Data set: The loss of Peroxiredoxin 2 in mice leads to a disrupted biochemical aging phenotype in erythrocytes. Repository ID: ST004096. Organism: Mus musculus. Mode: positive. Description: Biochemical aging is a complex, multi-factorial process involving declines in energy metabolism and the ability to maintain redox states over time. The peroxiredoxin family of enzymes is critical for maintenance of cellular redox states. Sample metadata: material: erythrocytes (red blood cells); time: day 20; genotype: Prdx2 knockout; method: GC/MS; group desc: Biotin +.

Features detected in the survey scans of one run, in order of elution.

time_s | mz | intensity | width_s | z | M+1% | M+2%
450 | 241.3 | 1.3e5 | 1 | - | - | -
450 | 184.2 | 7.6e4 | 1 | - | - | -
450 | 221.0 | 6.4e4 | 3 | - | - | -
450 | 76.1 | 6.4e4 | 5 | - | - | -
451 | 120.1 | 7.8e4 | 2 | - | - | -
451 | 147.3 | 2.9e5 | 2 | - | - | -
453 | 206.4 | 7.5e4 | 1 | - | - | -
453 | 75.0 | 2.5e5 | 5 | - | - | -
453 | 149.1 | 6.3e4 | 1 | - | - | -
454 | 56.1 | 6.9e4 | 2 | - | - | -
454 | 72.3 | 1.7e5 | 1 | - | - | -
456 | 206.3 | 7.6e4 | 2 | - | - | -
459 | 193.2 | 7.3e4 | 2 | - | - | -
460 | 57.2 | 7.0e4 | 1 | - | - | -
460 | 146.1 | 1.7e5 | 1 | - | - | -
460 | 188.2 | 1.3e5 | 1 | - | - | -
460 | 173.9 | 8.0e4 | 2 | - | - | -
460 | 192.2 | 6.4e4 | 2 | - | - | -
460 | 230.2 | 2.0e5 | 1 | - | - | -
461 | 163.0 | 2.0e5 | 1 | 1 | 15 | -
461 | 133.1 | 8.3e4 | 2 | - | - | -
461 | 76.2 | 7.5e4 | 2 | - | - | -
461 | 96.3 | 6.9e4 | 1 | - | - | -
462 | 96.1 | 1.0e5 | 3 | - | - | -
464 | 198.3 | 9.7e4 | 1 | - | - | -
464 | 213.2 | 8.7e4 | 1 | - | - | -
464 | 124.1 | 6.6e4 | 1 | - | - | -
465 | 58.3 | 1.1e5 | 1 | - | - | -
465 | 70.1 | 8.7e4 | 2 | - | - | -
465 | 212.2 | 6.6e4 | 1 | - | - | -
465 | 86.2 | 7.1e4 | 2 | - | - | -
465 | 56.1 | 6.8e4 | 2 | - | - | -
465 | 149.2 | 7.1e4 | 4 | - | - | -
466 | 280.7 | 2.1e5 | 1 | - | - | -
466 | 148.1 | 1.1e5 | 12 | - | - | -
466 | 327.1 | 9.2e4 | 1 | 1 | 35 | 28
466 | 59.2 | 7.1e4 | 2 | - | - | -
466 | 144.4 | 8.6e4 | 2 | - | - | -
469 | 206.1 | 1.1e5 | 2 | - | - | -
469 | 151.3 | 7.1e4 | 3 | - | - | -
469 | 84.1 | 6.7e4 | 2 | - | - | -
470 | 146.4 | 1.5e5 | 2 | - | - | -
470 | 209.2 | 8.9e4 | 2 | - | - | -
470 | 105.1 | 2.7e5 | 1 | - | - | -
470 | 104.1 | 1.9e5 | 1 | - | - | -
470 | 89.3 | 1.6e5 | 1 | - | - | -
470 | 189.3 | 1.6e5 | 2 | - | - | -
470 | 79.1 | 1.5e5 | 1 | - | - | -
470 | 55.1 | 1.3e5 | 1 | - | - | -
470 | 267.1 | 1.3e5 | 2 | - | - | -
470 | 56.1 | 1.1e5 | 2 | - | - | -
470 | 69.1 | 1.1e5 | 6 | - | - | -
470 | 103.0 | 1.0e5 | 1 | - | - | -
470 | 66.1 | 9.7e4 | 2 | - | - | -
470 | 115.1 | 9.7e4 | 1 | - | - | -
470 | 58.2 | 8.3e4 | 2 | - | - | -
470 | 132.2 | 7.7e4 | 1 | - | - | -
470 | 302.9 | 6.4e4 | 2 | - | - | -
470 | 78.1 | 2.5e5 | 1 | - | - | -
470 | 265.2 | 2.4e5 | 1 | 1 | 29 | -
470 | 369.3 | 2.3e5 | 1 | - | - | -
470 | 146.0 | 1.7e5 | 1 | - | - | -
470 | 308.1 | 1.5e5 | 1 | 1 | 26 | 24
470 | 168.5 | 1.4e5 | 1 | 1 | 19 | -
470 | 51.2 | 1.4e5 | 2 | - | - | -
470 | 119.2 | 1.4e5 | 1 | - | - | -
470 | 249.0 | 1.3e5 | 1 | - | - | -
470 | 206.4 | 1.1e5 | 1 | - | - | -
470 | 76.0 | 1.1e5 | 1 | - | - | -
470 | 370.2 | 1.1e5 | 1 | 1 | 36 | 20
470 | 484.3 | 1.1e5 | 1 | 1 | 50 | 29
470 | 134.2 | 1.1e5 | 1 | - | - | -
470 | 221.2 | 1.0e5 | 1 | - | - | -
470 | 117.0 | 9.5e4 | 2 | - | - | -
470 | 151.0 | 9.5e4 | 2 | - | - | -
470 | 279.3 | 8.8e4 | 1 | - | - | -
470 | 116.2 | 7.0e4 | 2 | - | - | -
470 | 118.3 | 7.0e4 | 2 | - | - | -
470 | 269.3 | 6.3e4 | 2 | - | - | -
470 | 167.9 | 2.4e5 | 1 | - | - | -
470 | 280.1 | 1.4e5 | 2 | - | - | -
470 | 71.2 | 9.1e4 | 2 | - | - | -
470 | 64.4 | 8.6e4 | 1 | - | - | -
470 | 145.4 | 7.4e4 | 1 | - | - | -
470 | 131.1 | 7.2e4 | 2 | - | - | -
470 | 193.1 | 6.5e4 | 4 | - | - | -
472 | 170.1 | 2.3e5 | 2 | - | - | -
472 | 70.1 | 6.7e4 | 1 | - | - | -
473 | 146.6 | 2.2e5 | 3 | - | - | -
473 | 133.1 | 1.4e5 | 1 | - | - | -
473 | 66.2 | 9.9e4 | 1 | - | - | -
473 | 190.3 | 7.0e4 | 2 | - | - | -
473 | 149.2 | 6.9e4 | 1 | - | - | -
473 | 245.3 | 6.8e4 | 2 | - | - | -
473 | 189.2 | 6.7e4 | 2 | - | - | -
473 | 221.2 | 8.5e4 | 2 | - | - | -
474 | 148.2 | 9.6e4 | 1 | - | - | -
474 | 208.7 | 6.9e4 | 2 | - | - | -
474 | 76.2 | 6.9e4 | 2 | - | - | -
474 | 96.2 | 7.6e4 | 1 | - | - | -
474 | 86.2 | 6.4e4 | 3 | - | - | -
475 | 281.2 | 9.9e4 | 5 | - | - | -
475 | 72.7 | 2.6e5 | 1 | - | - | -
476 | 131.2 | 7.0e4 | 1 | - | - | -
476 | 66.1 | 6.3e4 | 2 | - | - | -
476 | 102.9 | 6.3e4 | 1 | - | - | -
477 | 188.3 | 1.6e5 | 1 | - | - | -
477 | 103.2 | 7.2e4 | 1 | - | - | -
477 | 72.1 | 8.7e4 | 2 | - | - | -
477 | 206.2 | 6.4e4 | 2 | - | - | -
478 | 145.4 | 7.4e4 | 2 | - | - | -
478 | 221.1 | 6.9e4 | 2 | - | - | -
478 | 69.1 | 9.6e4 | 4 | - | - | -
478 | 96.0 | 7.0e4 | 7 | - | - | -
479 | 206.5 | 1.2e5 | 3 | - | - | -
480 | 191.1 | 7.9e4 | 2 | - | - | -
482 | 52.1 | 8.1e4 | 2 | - | - | -
484 | 208.1 | 1.4e5 | 9 | - | - | -
484 | 206.5 | 1.2e5 | 1 | - | - | -
484 | 191.8 | 1.1e5 | 1 | - | - | -
484 | 117.1 | 6.9e4 | 2 | - | - | -
484 | 194.1 | 2.6e5 | 1 | - | - | -
484 | 76.1 | 1.4e5 | 1 | - | - | -
484 | 59.1 | 1.4e5 | 1 | - | - | -
484 | 192.3 | 1.2e5 | 2 | - | - | -
484 | 191.1 | 8.9e4 | 3 | - | - | -
484 | 103.1 | 8.3e4 | 2 | - | - | -
484 | 122.1 | 7.1e4 | 1 | - | - | -
484 | 120.1 | 6.9e4 | 1 | - | - | -
485 | 180.2 | 2.0e5 | 1 | 1 | 23 | 20
485 | 271.3 | 1.8e5 | 1 | 1 | 19 | -
485 | 193.3 | 1.5e5 | 1 | - | - | -
485 | 132.5 | 1.1e5 | 1 | - | - | -
485 | 104.1 | 1.0e5 | 1 | - | - | -
485 | 298.2 | 1.0e5 | 1 | - | - | -
485 | 209.1 | 8.0e4 | 4 | - | - | -
485 | 221.1 | 7.4e4 | 3 | - | - | -
485 | 150.1 | 6.8e4 | 1 | - | - | -
485 | 146.2 | 1.1e5 | 2 | - | - | -
485 | 192.8 | 9.8e4 | 2 | - | - | -
485 | 178.1 | 9.7e4 | 1 | - | - | -
485 | 179.0 | 6.7e4 | 1 | - | - | -
485 | 78.2 | 8.1e4 | 3 | - | - | -
485 | 86.1 | 6.8e4 | 1 | - | - | -
487 | 120.1 | 7.3e4 | 1 | - | - | -
487 | 232.2 | 2.0e5 | 1 | 1 | 26 | -
488 | 205.8 | 6.7e4 | 2 | - | - | -
489 | 258.2 | 2.9e5 | 1 | 1 | 26 | 9
489 | 154.2 | 1.6e5 | 1 | - | - | -
489 | 58.1 | 9.5e4 | 1 | - | - | -
489 | 229.1 | 7.6e4 | 2 | - | - | -
489 | 72.1 | 3.0e5 | 2 | - | - | -
489 | 121.8 | 9.3e4 | 1 | - | - | -
489 | 59.1 | 8.2e4 | 2 | - | - | -
489 | 66.4 | 7.8e4 | 2 | - | - | -
489 | 86.1 | 6.5e4 | 2 | - | - | -
489 | 55.2 | 6.3e4 | 1 | - | - | -
489 | 133.1 | 1.6e5 | 1 | 1 | 17 | 13
489 | 131.0 | 1.0e5 | 2 | - | - | -
490 | 231.2 | 7.9e4 | 2 | - | - | -
490 | 140.2 | 7.3e4 | 1 | - | - | -
491 | 66.0 | 7.7e4 | 1 | - | - | -
491 | 280.7 | 9.8e4 | 2 | - | - | -
491 | 96.1 | 7.3e4 | 1 | - | - | -
492 | 299.1 | 6.5e4 | 1 | - | - | -
492 | 191.0 | 7.9e4 | 4 | - | - | -
493 | 72.2 | 9.3e4 | 1 | - | - | -
493 | 314.3 | 2.2e5 | 1 | 1 | 25 | 13
493 | 171.1 | 1.6e5 | 1 | - | - | -
493 | 95.7 | 6.9e4 | 1 | - | - | -
494 | 149.0 | 6.4e4 | 2 | - | - | -
494 | 447.2 | 1.2e5 | 2 | - | - | -
495 | 143.2 | 6.3e4 | 2 | - | - | -
495 | 86.2 | 6.4e4 | 2 | - | - | -
496 | 149.2 | 8.3e4 | 3 | - | - | -
496 | 59.0 | 6.7e4 | 1 | - | - | -
496 | 148.2 | 6.5e4 | 2 | - | - | -
497 | 146.3 | 6.9e4 | 2 | - | - | -
497 | 191.1 | 6.5e4 | 5 | - | - | -
498 | 221.2 | 1.3e5 | 2 | 1 | 25 | -
498 | 263.3 | 1.6e5 | 1 | 1 | 29 | 27
498 | 206.6 | 1.3e5 | 2 | - | - | -
498 | 86.2 | 7.3e4 | 3 | - | - | -
499 | 72.3 | 1.0e5 | 2 | - | - | -
499 | 149.2 | 6.8e4 | 2 | - | - | -
500 | 76.6 | 8.6e4 | 2 | - | - | -
500 | 209.1 | 8.3e4 | 13 | - | - | -
500 | 266.9 | 6.6e4 | 2 | - | - | -
501 | 131.2 | 6.4e4 | 2 | - | - | -
502 | 77.0 | 1.2e5 | 4 | - | - | -
503 | 292.2 | 6.7e4 | 1 | - | - | -
503 | 115.1 | 1.9e5 | 1 | 1 | 16 | 18
503 | 143.1 | 1.1e5 | 1 | - | - | -
503 | 329.3 | 9.1e4 | 1 | - | - | -
503 | 69.1 | 8.7e4 | 3 | - | - | -
504 | 206.6 | 1.6e5 | 2 | - | - | -
504 | 86.2 | 8.1e4 | 2 | - | - | -
506 | 149.1 | 7.3e4 | 3 | - | - | -
506 | 76.1 | 6.3e4 | 2 | - | - | -
507 | 299.0 | 1.0e5 | 1 | 1 | 22 | -
507 | 69.1 | 9.5e4 | 2 | - | - | -
508 | 205.3 | 8.3e4 | 1 | - | - | -
508 | 72.2 | 1.1e5 | 3 | - | - | -
508 | 148.1 | 8.5e4 | 2 | - | - | -
508 | 299.3 | 8.6e4 | 2 | - | - | -
509 | 260.2 | 1.4e5 | 1 | - | - | -
509 | 208.0 | 8.8e4 | 4 | - | - | -
509 | 133.1 | 8.3e4 | 9 | - | - | -
510 | 206.7 | 2.1e5 | 3 | - | - | -
511 | 214.2 | 7.1e4 | 1 | - | - | -
514 | 192.4 | 7.1e4 | 1 | - | - | -
514 | 133.1 | 6.7e4 | 1 | - | - | -
515 | 146.5 | 1.8e5 | 2 | - | - | -
515 | 86.3 | 6.7e4 | 1 | - | - | -
515 | 132.8 | 6.8e4 | 3 | - | - | -
515 | 145.9 | 6.4e4 | 3 | - | - | -
516 | 72.2 | 7.1e4 | 3 | - | - | -
516 | 74.3 | 8.9e4 | 1 | - | - | -
517 | 120.0 | 6.5e4 | 1 | - | - | -
518 | 74.8 | 1.3e5 | 1 | - | - | -
519 | 96.0 | 7.1e4 | 7 | - | - | -
519 | 72.6 | 1.8e5 | 2 | - | - | -
519 | 69.0 | 8.5e4 | 4 | - | - | -
519 | 208.1 | 1.4e5 | 7 | - | - | -
519 | 191.2 | 7.8e4 | 6 | - | - | -
520 | 369.0 | 2.2e5 | 1 | 1 | 23 | -
520 | 299.2 | 1.2e5 | 1 | - | - | -
520 | 217.2 | 7.5e4 | 2 | - | - | -
520 | 59.1 | 6.8e4 | 3 | 1 | 11 | 28
521 | 211.0 | 2.0e5 | 3 | - | - | -
521 | 71.8 | 8.3e4 | 4 | - | - | -
521 | 133.1 | 7.4e4 | 6 | - | - | -
521 | 72.7 | 2.7e5 | 1 | - | - | -
522 | 212.2 | 1.6e5 | 1 | - | - | -
522 | 129.1 | 6.9e4 | 1 | - | - | -
523 | 77.2 | 1.4e5 | 2 | - | - | -
523 | 117.3 | 6.5e4 | 1 | - | - | -
525 | 145.1 | 6.6e4 | 1 | - | - | -
525 | 206.3 | 6.7e4 | 6 | - | - | -
525 | 191.2 | 6.3e4 | 2 | - | - | -
526 | 281.2 | 2.0e5 | 2 | 1 | 24 | -
526 | 221.2 | 1.3e5 | 1 | 1 | 26 | -
526 | 267.1 | 1.1e5 | 1 | 1 | 26 | 16
526 | 355.2 | 9.8e4 | 1 | 1 | 35 | -
526 | 168.0 | 6.7e4 | 1 | - | - | -
526 | 148.1 | 1.1e5 | 4 | - | - | -
526 | 72.3 | 1.0e5 | 3 | - | - | -
527 | 205.8 | 6.7e4 | 3 | - | - | -
527 | 96.0 | 1.0e5 | 2 | - | - | -
527 | 100.2 | 6.6e4 | 1 | - | - | -
528 | 70.1 | 1.9e5 | 1 | - | - | -
528 | 68.7 | 8.6e4 | 4 | - | - | -
528 | 115.3 | 7.9e4 | 1 | - | - | -
528 | 69.5 | 9.1e4 | 1 | - | - | -
529 | 230.2 | 8.3e4 | 2 | - | - | -
529 | 99.9 | 8.2e4 | 1 | - | - | -
530 | 247.2 | 2.4e5 | 1 | 1 | 28 | 9
530 | 156.2 | 1.7e5 | 1 | - | - | -
530 | 129.1 | 8.3e4 | 1 | - | - | -
530 | 348.2 | 7.0e4 | 1 | - | - | -
530 | 128.1 | 2.9e5 | 2 | - | - | -
530 | 72.1 | 1.5e5 | 2 | - | - | -
530 | 155.9 | 1.4e5 | 2 | - | - | -
530 | 84.1 | 1.0e5 | 2 | - | - | -
530 | 56.1 | 8.9e4 | 1 | - | - | -
530 | 59.1 | 7.5e4 | 1 | - | - | -
530 | 133.1 | 7.4e4 | 3 | - | - | -
530 | 267.1 | 1.3e5 | 1 | - | - | -
530 | 355.2 | 1.1e5 | 1 | 1 | 37 | 27
530 | 100.2 | 8.0e4 | 2 | - | - | -
530 | 281.1 | 1.4e5 | 2 | - | - | -
530 | 221.1 | 8.9e4 | 2 | - | - | -
531 | 191.2 | 8.5e4 | 2 | - | - | -
531 | 58.2 | 7.1e4 | 3 | - | - | -
531 | 86.2 | 8.1e4 | 2 | - | - | -
531 | 146.4 | 6.8e4 | 4 | - | - | -
533 | 76.2 | 6.5e4 | 3 | - | - | -
533 | 149.1 | 7.2e4 | 6 | - | - | -
533 | 72.2 | 7.7e4 | 2 | - | - | -
534 | 133.1 | 7.1e4 | 3 | - | - | -
534 | 206.1 | 6.6e4 | 2 | - | - | -
534 | 77.1 | 1.2e5 | 3 | - | - | -
534 | 86.2 | 8.4e4 | 1 | - | - | -
535 | 221.2 | 9.7e4 | 2 | - | - | -
535 | 355.1 | 1.1e5 | 1 | - | - | -
535 | 299.1 | 6.6e4 | 1 | - | - | -
535 | 191.2 | 6.6e4 | 3 | - | - | -
537 | 72.0 | 9.4e4 | 2 | - | - | -
537 | 206.3 | 1.1e5 | 2 | - | - | -
539 | 95.6 | 8.3e4 | 3 | - | - | -
539 | 148.1 | 8.8e4 | 5 | - | - | -
540 | 281.2 | 8.7e4 | 3 | - | - | -
541 | 66.0 | 6.6e4 | 1 | - | - | -
542 | 96.1 | 7.7e4 | 1 | - | - | -
542 | 133.1 | 7.6e4 | 6 | - | - | -
542 | 77.3 | 6.9e4 | 1 | - | - | -
544 | 206.3 | 8.9e4 | 4 | - | - | -
545 | 74.0 | 9.5e4 | 2 | - | - | -
545 | 299.2 | 1.3e5 | 1 | 1 | 25 | -
545 | 280.9 | 7.8e4 | 3 | - | - | -
545 | 148.1 | 7.8e4 | 11 | - | - | -
545 | 72.2 | 7.6e4 | 2 | - | - | -
546 | 281.3 | 9.4e4 | 2 | - | - | -
546 | 132.8 | 7.0e4 | 2 | - | - | -
548 | 210.2 | 6.4e4 | 1 | - | - | -
548 | 282.1 | 8.0e4 | 1 | - | - | -
549 | 96.1 | 7.1e4 | 2 | - | - | -
549 | 86.1 | 1.4e5 | 1 | - | - | -
550 | 74.9 | 1.8e5 | 2 | - | - | -
550 | 281.0 | 8.0e4 | 2 | - | - | -
553 | 96.1 | 7.0e4 | 2 | - | - | -
553 | 341.2 | 2.0e5 | 1 | - | - | -
553 | 342.3 | 9.0e4 | 1 | 1 | 27 | -
553 | 76.6 | 6.9e4 | 2 | - | - | -
554 | 133.2 | 6.7e4 | 1 | - | - | -
555 | 281.4 | 6.3e4 | 4 | - | - | -
556 | 206.2 | 8.2e4 | 2 | - | - | -
556 | 205.4 | 6.5e4 | 1 | - | - | -
557 | 281.0 | 9.4e4 | 3 | - | - | -
557 | 75.0 | 1.6e5 | 10 | - | - | -
558 | 79.2 | 8.1e4 | 2 | - | - | -
558 | 56.1 | 7.4e4 | 2 | - | - | -
558 | 105.1 | 2.5e5 | 2 | - | - | -
558 | 57.1 | 2.5e5 | 1 | - | - | -
558 | 133.2 | 2.4e5 | 1 | - | - | -
558 | 104.4 | 1.9e5 | 1 | - | - | -
558 | 55.1 | 1.6e5 | 1 | - | - | -
558 | 77.1 | 1.5e5 | 2 | - | - | -
558 | 89.1 | 1.2e5 | 2 | - | - | -
558 | 103.4 | 1.1e5 | 1 | - | - | -
558 | 119.2 | 8.6e4 | 1 | - | - | -
558 | 134.1 | 8.3e4 | 1 | - | - | -
558 | 106.0 | 7.8e4 | 1 | - | - | -
558 | 217.0 | 7.1e4 | 2 | - | - | -
558 | 115.0 | 6.8e4 | 2 | - | - | -
558 | 71.1 | 2.4e5 | 1 | - | - | -
558 | 78.1 | 2.2e5 | 1 | - | - | -
558 | 65.1 | 1.7e5 | 1 | - | - | -
558 | 89.9 | 1.6e5 | 2 | - | - | -
558 | 90.5 | 1.6e5 | 2 | - | - | -
558 | 117.1 | 1.4e5 | 1 | - | - | -
558 | 217.6 | 1.1e5 | 1 | - | - | -
558 | 70.0 | 6.7e4 | 2 | - | - | -
558 | 132.5 | 1.4e5 | 1 | - | - | -
558 | 51.1 | 6.6e4 | 2 | - | - | -
559 | 96.0 | 6.4e4 | 3 | - | - | -
559 | 521.4 | 7.8e4 | 1 | - | - | -
561 | 131.2 | 1.3e5 | 2 | - | - | -
561 | 220.2 | 1.1e5 | 2 | - | - | -
561 | 119.1 | 1.1e5 | 2 | - | - | -
561 | 219.3 | 1.1e5 | 1 | - | - | -
561 | 191.1 | 1.0e5 | 3 | - | - | -
561 | 128.1 | 1.0e5 | 2 | - | - | -
561 | 56.3 | 9.6e4 | 2 | - | - | -
561 | 193.1 | 8.1e4 | 1 | 1 | 24 | -
561 | 290.8 | 8.0e4 | 2 | - | - | -
561 | 115.2 | 7.9e4 | 2 | - | - | -
561 | 233.4 | 6.9e4 | 1 | - | - | -
561 | 261.2 | 2.7e5 | 1 | 1 | 25 | 22
561 | 145.1 | 2.1e5 | 1 | - | - | -
561 | 205.2 | 2.0e5 | 1 | - | - | -
561 | 203.3 | 1.9e5 | 1 | - | - | -
561 | 275.4 | 1.6e5 | 2 | - | - | -
561 | 105.1 | 1.5e5 | 1 | - | - | -
561 | 55.1 | 1.4e5 | 1 | - | - | -
561 | 91.1 | 1.4e5 | 2 | - | - | -
561 | 189.3 | 1.1e5 | 1 | - | - | -
561 | 274.4 | 1.1e5 | 1 | - | - | -
561 | 148.1 | 9.5e4 | 2 | - | - | -
561 | 141.1 | 9.4e4 | 1 | - | - | -
561 | 163.1 | 9.1e4 | 1 | - | - | -
561 | 161.5 | 8.6e4 | 1 | - | - | -
561 | 132.9 | 7.8e4 | 3 | - | - | -
561 | 144.3 | 7.7e4 | 1 | - | - | -
561 | 177.3 | 7.6e4 | 2 | - | - | -
561 | 131.0 | 7.2e4 | 2 | - | - | -
561 | 272.4 | 7.2e4 | 2 | - | - | -
561 | 204.1 | 6.8e4 | 2 | - | - | -
561 | 290.4 | 6.7e4 | 1 | - | - | -
561 | 129.0 | 6.4e4 | 2 | - | - | -
561 | 165.1 | 2.4e5 | 2 | 1 | 11 | 11
561 | 276.0 | 1.7e5 | 2 | - | - | -
561 | 282.2 | 6.5e4 | 1 | - | - | -
562 | 69.0 | 9.3e4 | 3 | - | - | -
562 | 209.2 | 8.1e4 | 3 | - | - | -
563 | 149.2 | 8.8e4 | 1 | - | - | -
563 | 147.4 | 1.9e5 | 1 | - | - | -
563 | 281.2 | 1.1e5 | 3 | - | - | -
563 | 133.2 | 9.5e4 | 1 | 1 | 10 | -
564 | 96.4 | 6.5e4 | 2 | - | - | -
565 | 206.0 | 8.4e4 | 2 | - | - | -
565 | 160.2 | 9.0e4 | 1 | - | - | -
565 | 208.9 | 6.6e4 | 2 | - | - | -
566 | 86.2 | 1.2e5 | 1 | - | - | -
566 | 84.2 | 6.5e4 | 2 | - | - | -
566 | 77.0 | 1.3e5 | 1 | - | - | -
567 | 129.1 | 8.4e4 | 2 | - | - | -
568 | 260.2 | 2.0e5 | 1 | 1 | 26 | 14
568 | 206.5 | 1.1e5 | 4 | - | - | -
568 | 217.1 | 1.0e5 | 1 | - | - | -
